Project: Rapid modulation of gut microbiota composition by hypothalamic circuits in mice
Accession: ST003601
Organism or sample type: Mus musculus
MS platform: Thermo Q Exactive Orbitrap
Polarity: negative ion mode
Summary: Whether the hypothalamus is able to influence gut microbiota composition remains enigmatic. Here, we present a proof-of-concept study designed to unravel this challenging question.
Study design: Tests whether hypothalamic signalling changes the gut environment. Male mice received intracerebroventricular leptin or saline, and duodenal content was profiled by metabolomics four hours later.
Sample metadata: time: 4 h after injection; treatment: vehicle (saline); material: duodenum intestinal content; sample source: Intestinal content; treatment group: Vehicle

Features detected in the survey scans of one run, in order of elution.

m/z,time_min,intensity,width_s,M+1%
415.220,9.56,2.4e5,19,-
253.827,9.56,2.2e5,26,-
387.225,9.56,2.2e5,19,-
130.931,9.56,1.1e5,83,-
361.091,9.56,1.0e5,26,-
350.172,9.56,7.4e4,23,-
161.877,9.56,6.9e4,19,-
328.188,9.56,5.9e4,16,-
137.026,9.56,5.8e4,93,-
82.947,9.56,5.3e4,64,-
601.320,9.56,4.2e4,29,-
245.114,9.61,7.2e5,16,-
128.934,9.61,6.8e5,73,-
385.209,9.61,6.8e5,13,-
221.903,9.61,6.8e5,26,-
82.955,9.61,6.6e5,32,-
130.959,9.61,6.4e5,26,-
338.149,9.61,6.0e5,13,-
302.172,9.61,5.3e5,29,-
193.816,9.61,4.9e5,23,-
68.996,9.61,4.7e5,19,-
290.118,9.61,4.6e5,10,-
326.095,9.61,3.9e5,16,-
316.152,9.61,3.5e5,13,-
219.846,9.61,3.4e5,26,-
255.058,9.61,2.9e5,10,-
207.837,9.61,2.7e5,16,-
414.236,9.61,2.4e5,16,-
205.840,9.61,2.4e5,23,-
444.246,9.61,2.3e5,23,-
336.157,9.61,2.2e5,10,-
125.874,9.61,2.0e5,23,-
258.819,9.61,1.9e5,39,-
221.843,9.61,1.9e5,23,-
450.212,9.61,1.9e5,23,-
226.013,9.61,1.9e5,10,-
135.972,9.61,1.9e5,58,-
84.952,9.61,1.8e5,39,-
196.812,9.61,1.7e5,23,-
480.223,9.61,1.6e5,19,-
340.146,9.61,1.6e5,29,-
172.959,9.61,1.6e5,70,-
361.155,9.61,1.3e5,16,-
496.198,9.61,1.2e5,10,-
501.267,9.61,1.2e5,16,-
170.872,9.61,1.2e5,19,-
261.813,9.61,1.2e5,29,-
177.914,9.61,1.1e5,23,-
445.230,9.61,1.1e5,55,-
428.252,9.61,1.0e5,35,-
235.954,9.61,9.6e4,16,-
178.978,9.61,9.3e4,38,-
96.010,9.61,8.7e4,70,-
194.104,9.61,8.3e4,16,-
96.971,9.61,8.2e4,77,-
92.976,9.61,8.1e4,186,-
161.010,9.61,6.8e4,32,-
197.023,9.61,6.5e4,39,-
159.067,9.61,5.5e4,36,-
284.161,9.61,5.3e4,26,-
138.861,9.61,4.8e4,71,-
116.909,9.61,4.6e4,19,-
403.220,9.66,7.6e5,13,21
439.197,9.66,5.1e5,10,-
559.310,9.66,3.6e5,10,-
472.241,9.66,2.1e5,13,-
248.922,9.66,1.8e5,22,-
344.183,9.66,1.3e5,16,-
642.348,9.66,1.2e5,19,-
296.120,9.66,9.8e4,23,-
245.947,9.66,9.4e4,35,-
393.191,9.66,9.2e4,13,-
328.994,9.66,8.4e4,19,-
237.026,9.66,7.8e4,32,-
516.267,9.66,6.8e4,29,-
144.993,9.66,6.8e4,45,-
122.977,9.66,4.7e4,61,-
221.067,9.66,4.2e4,45,-
334.144,9.72,3.2e5,19,-
294.123,9.72,3.1e5,23,-
456.246,9.72,1.6e5,16,-
357.215,9.72,1.5e5,19,-
470.262,9.72,1.5e5,16,-
314.172,9.72,1.2e5,29,-
399.225,9.72,5.5e4,36,-
253.096,9.77,6.6e5,16,-
189.859,9.77,6.3e5,29,-
545.293,9.77,5.0e5,13,-
86.000,9.77,4.7e5,77,-
287.080,9.77,4.5e5,19,-
132.993,9.77,3.2e5,83,-
91.027,9.77,3.2e5,87,-
368.160,9.77,2.2e5,16,-
488.272,9.77,2.0e5,29,-
255.093,9.77,2.0e5,16,-
543.278,9.77,1.3e5,16,-
90.993,9.77,1.2e5,48,-
91.016,9.77,8.7e4,74,-
397.168,9.77,6.5e4,38,-
802.562,9.77,3.5e4,48,-
278.114,9.83,7.9e5,10,-
219.081,9.83,7.9e5,23,-
259.130,9.83,5.2e5,13,-
341.183,9.83,3.6e5,13,-
292.130,9.83,3.3e5,10,-
83.026,9.83,1.5e5,54,-
460.222,9.83,1.4e5,23,-
182.981,9.83,1.3e5,61,-
150.999,9.83,1.3e5,160,-
80.966,9.83,1.2e5,26,-
474.257,9.83,1.1e5,19,-
213.008,9.83,4.8e4,25,-
118.905,9.83,4.6e4,67,-
324.133,9.88,4.5e5,26,15
119.036,9.88,4.3e5,13,-
161.047,9.88,4.0e5,16,-
330.167,9.88,3.3e5,32,-
113.026,9.88,2.8e5,19,-
143.036,9.88,2.7e5,16,-
405.180,9.88,2.5e5,13,-
387.189,9.88,1.5e5,19,-
313.053,9.88,1.3e5,19,-
377.150,9.88,1.0e5,22,-
529.298,9.88,8.9e4,39,-
485.272,9.88,6.2e4,16,-
462.203,9.88,5.5e4,45,-
490.232,9.88,5.1e4,26,-
502.251,9.88,4.7e4,26,-
428.141,9.94,7.6e5,13,-
529.262,9.94,6.0e5,13,-
445.131,9.94,5.1e5,19,-
401.204,9.94,4.6e5,13,-
391.166,9.94,3.3e5,13,-
332.183,9.94,3.2e5,19,-
359.194,9.94,2.8e5,45,-
417.236,9.94,1.6e5,35,-
256.986,9.94,1.5e5,16,-
486.257,9.94,1.0e5,29,-
85.030,9.94,9.5e4,80,-
351.153,9.94,9.4e4,23,-
329.183,9.99,7.2e5,16,13
322.141,9.99,7.0e5,13,-
531.277,9.99,5.2e5,13,-
365.160,9.99,5.1e5,16,39
68.996,9.99,4.5e5,54,-
316.152,9.99,3.1e5,16,-
90.980,9.99,2.3e5,29,-
358.118,9.99,1.9e5,13,-
427.143,9.99,1.6e5,25,-
302.073,9.99,1.1e5,45,-
239.078,9.99,7.7e4,38,-
349.152,9.99,6.2e4,13,-
154.047,10.04,8.1e5,13,-
140.987,10.04,7.5e5,48,-
245.114,10.04,3.5e5,13,-
190.929,10.04,2.3e5,54,-
179.068,10.04,1.5e5,13,-
91.014,10.04,1.1e5,61,-
453.286,10.04,7.1e4,131,-
249.092,10.09,5.1e5,13,-
134.866,10.09,4.9e5,109,-
409.186,10.09,4.8e5,13,-
373.209,10.09,4.6e5,16,-
389.204,10.09,3.4e5,19,-
425.181,10.09,2.0e5,35,-
360.178,10.09,1.9e5,19,-
273.020,10.09,1.8e5,25,-
460.241,10.09,1.7e5,19,-
471.257,10.09,1.7e5,13,-
411.183,10.09,1.6e5,13,-
296.982,10.09,8.9e4,22,-
146.940,10.09,8.5e4,51,-
408.881,10.09,7.0e4,22,-
192.930,10.09,6.2e4,19,-
131.073,10.09,6.0e4,83,-
141.987,10.09,5.9e4,54,-
467.301,10.09,5.5e4,22,-
351.144,10.15,6.8e5,13,-
400.220,10.15,3.2e5,16,-
233.930,10.15,3.0e5,51,-
278.114,10.15,3.0e5,13,-
91.028,10.15,2.8e5,32,-
378.164,10.15,2.7e5,13,-
267.953,10.15,2.4e5,38,-
317.065,10.15,2.0e5,19,-
353.141,10.15,1.9e5,13,-
439.196,10.15,1.5e5,29,-
133.010,10.15,1.4e5,25,-
327.094,10.15,1.2e5,13,-
205.840,10.15,1.2e5,29,-
431.215,10.15,1.2e5,29,-
415.220,10.15,1.1e5,19,-
207.837,10.15,9.6e4,19,-
231.920,10.15,7.3e4,25,-
185.948,10.15,7.0e4,54,-
238.021,10.15,6.8e4,61,-
458.226,10.15,6.7e4,16,-
360.198,10.15,6.2e4,38,-
90.986,10.15,6.2e4,51,-
235.927,10.15,5.1e4,22,-
